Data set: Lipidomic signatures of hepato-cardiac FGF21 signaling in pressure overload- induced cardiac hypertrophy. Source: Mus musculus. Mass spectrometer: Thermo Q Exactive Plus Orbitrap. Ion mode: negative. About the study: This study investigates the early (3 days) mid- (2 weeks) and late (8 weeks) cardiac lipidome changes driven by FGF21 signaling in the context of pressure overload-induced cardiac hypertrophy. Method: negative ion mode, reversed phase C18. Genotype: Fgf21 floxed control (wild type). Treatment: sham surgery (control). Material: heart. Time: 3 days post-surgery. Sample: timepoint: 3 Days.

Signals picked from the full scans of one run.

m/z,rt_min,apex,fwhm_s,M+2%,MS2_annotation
258.9009,0.45,1.4e6,10,-,
219.8321,0.51,5.0e5,2,-,
182.0117,0.52,2.0e6,5,-,
180.9720,0.55,2.0e6,6,-,
206.9879,0.55,9.8e5,8,-,
158.9749,0.58,1.2e7,9,36,
159.9744,0.58,1.6e6,8,-,
239.1285,0.58,7.2e5,6,-,
156.9798,0.58,6.3e5,6,-,
173.0807,0.58,3.7e5,6,-,
158.9769,0.61,2.8e7,9,15,
272.9592,0.61,7.6e6,6,28,
159.9780,0.61,4.3e6,9,-,
160.9342,0.61,1.4e6,9,-,
202.9816,0.61,5.4e5,7,-,
204.9416,0.61,4.8e5,6,-,
171.9457,0.61,3.4e5,9,-,
307.9075,0.65,6.0e5,11,-,
386.9402,0.65,4.9e5,10,-,
289.9494,0.65,4.3e5,6,23,
162.8921,0.68,3.4e5,13,-,
200.8580,0.69,8.6e6,20,-,
258.9009,0.69,3.0e6,19,5,
201.8581,0.69,1.9e6,20,-,
259.9010,0.69,6.5e5,19,-,
255.0663,0.69,3.5e5,4,-,Pinocembrin; C15H12O4 [M-H]-
215.8452,0.69,3.4e5,13,-,
198.8636,0.71,9.2e5,20,-,
202.8563,0.72,4.7e5,20,-,
293.1761,0.74,1.5e7,5,1,
431.1844,0.74,4.9e6,6,2,
236.1051,0.74,2.0e6,5,-,
393.1019,0.74,1.3e6,4,2,
221.1541,0.74,1.0e6,5,-,
265.1481,0.74,4.5e5,8,-,
309.1711,0.74,3.2e5,5,-,
207.1382,0.75,2.7e6,5,-,
239.1286,0.75,1.2e6,6,-,
195.1381,0.75,5.1e5,4,-,
297.1531,0.75,3.2e5,7,-,
